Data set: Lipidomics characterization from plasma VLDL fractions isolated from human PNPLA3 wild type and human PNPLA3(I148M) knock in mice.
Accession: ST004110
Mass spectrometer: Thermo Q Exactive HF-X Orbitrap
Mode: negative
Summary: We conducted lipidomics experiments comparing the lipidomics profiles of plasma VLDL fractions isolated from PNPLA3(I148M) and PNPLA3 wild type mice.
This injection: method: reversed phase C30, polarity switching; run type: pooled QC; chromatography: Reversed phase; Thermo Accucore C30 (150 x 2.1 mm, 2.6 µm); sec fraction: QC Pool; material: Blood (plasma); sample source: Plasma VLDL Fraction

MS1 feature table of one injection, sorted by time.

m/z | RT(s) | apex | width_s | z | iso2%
535.9060 | 985 | 2.4e4 | 7 | - | -
534.4743 | 985 | 2.3e4 | 99 | - | -
421.9421 | 985 | 2.2e4 | 17 | - | -
620.5291 | 986 | 2.3e4 | 25 | - | -
446.9060 | 986 | 2.0e4 | 27 | - | -
538.8362 | 986 | 2.8e4 | 43 | - | -
663.6667 | 987 | 2.1e4 | 4 | - | -
532.4119 | 987 | 2.2e4 | 34 | - | -
545.5064 | 988 | 2.4e4 | 53 | - | -
828.6234 | 988 | 2.3e4 | 42 | - | -
511.4550 | 989 | 2.9e4 | 56 | - | -
521.4187 | 989 | 2.6e4 | 99 | - | -
309.1714 | 989 | 2.0e4 | 10 | - | -
675.4345 | 989 | 2.2e4 | 18 | - | -
485.9320 | 990 | 2.4e4 | 5 | - | -
710.6495 | 990 | 2.3e4 | 11 | - | -
675.5866 | 990 | 2.4e4 | 8 | - | -
313.2750 | 990 | 2.3e4 | 70 | - | -
983.8401 | 991 | 2.2e4 | 14 | 1 | -
494.8716 | 991 | 2.1e4 | 13 | - | -
759.5271 | 991 | 2.3e4 | 7 | - | -
524.9066 | 992 | 2.0e4 | 9 | - | -
761.4876 | 992 | 2.7e4 | 33 | - | -
534.4744 | 992 | 2.2e4 | 5 | - | -
201.1128 | 992 | 2.2e4 | 30 | - | -
569.8668 | 992 | 2.1e4 | 7 | - | -
524.8194 | 993 | 2.5e4 | 96 | - | -
581.4576 | 993 | 2.4e4 | 36 | - | -
663.5497 | 993 | 2.1e4 | 10 | - | -
539.4862 | 993 | 2.8e4 | 42 | - | -
608.4927 | 993 | 2.3e4 | 53 | - | -
501.9094 | 994 | 2.2e4 | 29 | - | -
611.5404 | 995 | 2.3e4 | 4 | - | -
567.5632 | 995 | 2.0e4 | 5 | - | -
457.3885 | 995 | 5.0e4 | 110 | - | -
451.4160 | 995 | 2.1e4 | 21 | - | -
227.0048 | 996 | 2.5e4 | 71 | - | -
471.4045 | 997 | 4.1e4 | 132 | - | -
510.8647 | 997 | 2.2e4 | 75 | - | -
255.2329 | 997 | 2.1e4 | 5 | - | -
528.8132 | 998 | 2.7e4 | 105 | - | -
612.5649 | 998 | 2.4e4 | 25 | - | -
557.4791 | 998 | 2.8e4 | 19 | - | -
588.5246 | 998 | 2.1e4 | 26 | - | -
359.0844 | 1000 | 3.2e4 | 12 | - | -
214.5497 | 1000 | 2.2e4 | 16 | - | -
225.0250 | 1001 | 4.6e4 | 17 | - | -
542.4869 | 1001 | 3.4e4 | 126 | - | -
451.4160 | 1001 | 2.4e4 | 13 | - | -
674.5786 | 1001 | 2.4e4 | 29 | - | -
721.5859 | 1001 | 2.3e4 | 27 | - | -
285.0654 | 1001 | 3.0e4 | 17 | - | -
302.5998 | 1002 | 2.1e4 | 5 | - | -
431.0305 | 1003 | 2.3e4 | 35 | - | -
226.0070 | 1003 | 2.1e4 | 30 | - | -
585.5107 | 1004 | 2.6e4 | 19 | - | -
600.8536 | 1004 | 2.4e4 | 21 | - | -
249.9701 | 1004 | 2.0e4 | 17 | - | -
298.0472 | 1004 | 2.5e4 | 15 | - | -
734.4586 | 1004 | 2.0e4 | 16 | - | -
693.6230 | 1005 | 3.6e4 | 16 | - | -
462.3230 | 1005 | 2.3e4 | 11 | - | -
501.4152 | 1005 | 2.1e4 | 36 | - | -
527.4513 | 1006 | 2.3e4 | 7 | - | -
211.0461 | 1006 | 3.3e4 | 22 | - | -
716.5031 | 1006 | 2.6e4 | 15 | - | -
217.0719 | 1006 | 2.3e4 | 29 | - | -
538.8364 | 1007 | 2.5e4 | 32 | - | -
569.4596 | 1007 | 2.4e4 | 25 | - | -
557.4608 | 1007 | 2.3e4 | 14 | - | -
309.1713 | 1007 | 2.2e4 | 27 | - | -
675.4344 | 1008 | 2.1e4 | 16 | - | -
621.5268 | 1008 | 2.1e4 | 8 | - | -
688.4718 | 1008 | 4.8e4 | 15 | - | -
498.9704 | 1008 | 2.7e4 | 131 | - | -
660.4396 | 1008 | 2.5e4 | 13 | - | -
521.8904 | 1008 | 2.4e4 | 11 | - | -
705.4258 | 1008 | 2.3e4 | 21 | - | -
589.4687 | 1008 | 2.2e4 | 5 | - | -
682.5912 | 1009 | 2.7e4 | 9 | - | -
630.5579 | 1009 | 2.5e4 | 22 | - | -
743.5323 | 1009 | 2.9e4 | 41 | - | -
415.9248 | 1009 | 2.0e4 | 21 | - | -
685.5064 | 1009 | 2.2e4 | 33 | - | -
597.4915 | 1009 | 2.0e4 | 3 | - | -
759.5274 | 1010 | 2.4e4 | 26 | - | -
663.5500 | 1010 | 2.3e4 | 10 | - | -
617.5638 | 1010 | 2.3e4 | 11 | - | -
302.9850 | 1010 | 2.2e4 | 7 | - | -
610.5675 | 1011 | 2.6e4 | 5 | - | -
580.4617 | 1011 | 2.6e4 | 31 | - | -
670.8489 | 1011 | 2.4e4 | 27 | - | -
553.4830 | 1011 | 2.2e4 | 4 | - | -
243.1600 | 1011 | 2.1e4 | 32 | - | -
545.4609 | 1011 | 3.2e4 | 75 | - | -
710.6496 | 1011 | 2.2e4 | 16 | - | -
608.4380 | 1012 | 3.9e4 | 59 | - | -
639.5938 | 1012 | 2.9e4 | 25 | - | -
483.4240 | 1012 | 2.1e4 | 20 | - | -
569.4798 | 1012 | 4.1e4 | 99 | - | -
529.4469 | 1012 | 2.6e4 | 116 | - | -
501.4151 | 1012 | 2.4e4 | 37 | - | -
479.4472 | 1012 | 2.3e4 | 59 | - | -
541.8611 | 1012 | 2.3e4 | 104 | - | -
602.8507 | 1013 | 2.5e4 | 17 | - | -
611.5418 | 1013 | 2.3e4 | 6 | - | -
302.5967 | 1013 | 2.1e4 | 7 | - | -
613.5419 | 1013 | 3.2e4 | 15 | - | -
622.8711 | 1013 | 2.0e4 | 12 | - | -
600.8537 | 1014 | 2.3e4 | 4 | - | -
447.0642 | 1014 | 2.2e4 | 27 | - | -
562.5053 | 1014 | 2.1e4 | 5 | - | -
636.8873 | 1014 | 2.0e4 | 5 | - | -
511.5003 | 1015 | 4.5e4 | 114 | - | -
581.4200 | 1015 | 2.9e4 | 89 | - | -
698.8183 | 1015 | 2.1e4 | 8 | - | -
535.5098 | 1015 | 3.3e4 | 85 | - | -
371.0661 | 1015 | 2.5e4 | 48 | - | -
721.5854 | 1015 | 2.3e4 | 9 | - | -
238.9315 | 1015 | 2.3e4 | 36 | - | -
594.9378 | 1016 | 2.1e4 | 6 | - | -
420.9393 | 1016 | 2.7e4 | 44 | - | -
741.6512 | 1016 | 2.4e4 | 8 | - | -
300.9795 | 1016 | 2.3e4 | 25 | - | -
600.8538 | 1017 | 2.2e4 | 7 | - | -
716.6171 | 1017 | 2.1e4 | 6 | - | -
301.8886 | 1017 | 2.9e4 | 204 | - | -
510.8649 | 1018 | 2.3e4 | 19 | - | -
558.8675 | 1018 | 2.2e4 | 45 | - | -
441.4222 | 1018 | 2.1e4 | 11 | - | -
313.2749 | 1019 | 2.4e4 | 17 | - | -
630.5577 | 1019 | 2.1e4 | 4 | - | -
625.5424 | 1019 | 2.0e4 | 3 | - | -
702.8125 | 1019 | 2.9e4 | 24 | - | -
455.4383 | 1020 | 3.0e4 | 97 | - | -
217.0718 | 1020 | 2.1e4 | 5 | - | -
702.5870 | 1020 | 2.1e4 | 5 | - | -
484.4455 | 1020 | 5.2e4 | 413 | - | -
280.9455 | 1021 | 2.5e4 | 6 | - | -
214.5485 | 1021 | 2.3e4 | 11 | - | -
567.5632 | 1021 | 2.1e4 | 6 | - | -
637.5959 | 1021 | 2.5e4 | 7 | - | -
248.9021 | 1022 | 4.5e4 | 13 | - | -
249.0419 | 1022 | 3.0e4 | 13 | - | -
403.0927 | 1022 | 2.3e4 | 19 | - | -
269.2123 | 1022 | 2.1e4 | 7 | - | -
577.4812 | 1022 | 4.2e4 | 47 | - | -
587.5258 | 1022 | 3.2e4 | 91 | - | -
299.1490 | 1023 | 2.5e4 | 47 | - | -
269.1508 | 1023 | 2.3e4 | 10 | - | -
643.5872 | 1023 | 2.2e4 | 5 | - | -
421.9423 | 1023 | 2.0e4 | 9 | - | -
544.4485 | 1023 | 2.8e4 | 86 | - | -
249.9701 | 1024 | 5.2e4 | 9 | - | -
384.3566 | 1024 | 2.1e4 | 4 | - | -
203.0599 | 1024 | 2.0e4 | 4 | - | -
431.0304 | 1024 | 2.8e4 | 17 | - | -
550.5289 | 1024 | 2.5e4 | 3 | - | -
313.1745 | 1024 | 2.0e4 | 7 | - | -
527.4507 | 1024 | 2.0e4 | 8 | - | -
300.9121 | 1025 | 2.3e4 | 8 | - | -
240.8707 | 1025 | 2.2e4 | 15 | - | -
649.5148 | 1025 | 2.2e4 | 6 | - | -
248.8984 | 1025 | 3.6e4 | 15 | - | -
310.9020 | 1025 | 2.0e4 | 8 | - | -
721.5855 | 1026 | 2.3e4 | 11 | - | -
302.6006 | 1026 | 2.3e4 | 14 | - | -
304.9141 | 1026 | 3.2e4 | 205 | - | -
280.9454 | 1026 | 2.2e4 | 16 | - | -
636.6387 | 1026 | 2.2e4 | 16 | - | -
298.0470 | 1026 | 2.1e4 | 11 | - | -
315.0750 | 1027 | 4.9e4 | 12 | - | -
285.0653 | 1027 | 2.9e4 | 12 | - | -
828.6228 | 1027 | 2.3e4 | 16 | - | -
239.0662 | 1027 | 2.2e4 | 14 | - | -
421.9421 | 1027 | 2.2e4 | 9 | - | -
359.0841 | 1027 | 2.7e4 | 9 | - | -
214.5521 | 1027 | 2.7e4 | 15 | - | -
468.9159 | 1027 | 2.1e4 | 4 | - | -
529.4717 | 1027 | 2.1e4 | 4 | - | -
608.4927 | 1028 | 2.6e4 | 19 | - | -
675.5874 | 1028 | 2.3e4 | 14 | - | -
573.5375 | 1029 | 3.2e4 | 104 | - | -
623.5991 | 1029 | 2.6e4 | 33 | - | -
619.8799 | 1029 | 2.3e4 | 8 | - | -
684.6594 | 1029 | 2.1e4 | 16 | - | -
214.5479 | 1029 | 2.1e4 | 3 | - | -
856.6892 | 1030 | 2.8e4 | 14 | - | -
738.5831 | 1030 | 2.5e4 | 10 | - | -
710.6496 | 1030 | 2.4e4 | 24 | - | -
525.4519 | 1030 | 2.3e4 | 64 | - | -
716.5033 | 1031 | 3.0e4 | 19 | - | -
743.6356 | 1031 | 2.4e4 | 11 | - | -
471.3872 | 1031 | 2.3e4 | 25 | - | -
675.4343 | 1031 | 2.3e4 | 6 | - | -
663.5496 | 1031 | 2.2e4 | 8 | - | -
521.8905 | 1031 | 2.2e4 | 5 | - | -
658.5895 | 1031 | 2.2e4 | 10 | - | -
585.5106 | 1031 | 2.1e4 | 24 | - | -
306.1056 | 1031 | 2.4e4 | 34 | - | -
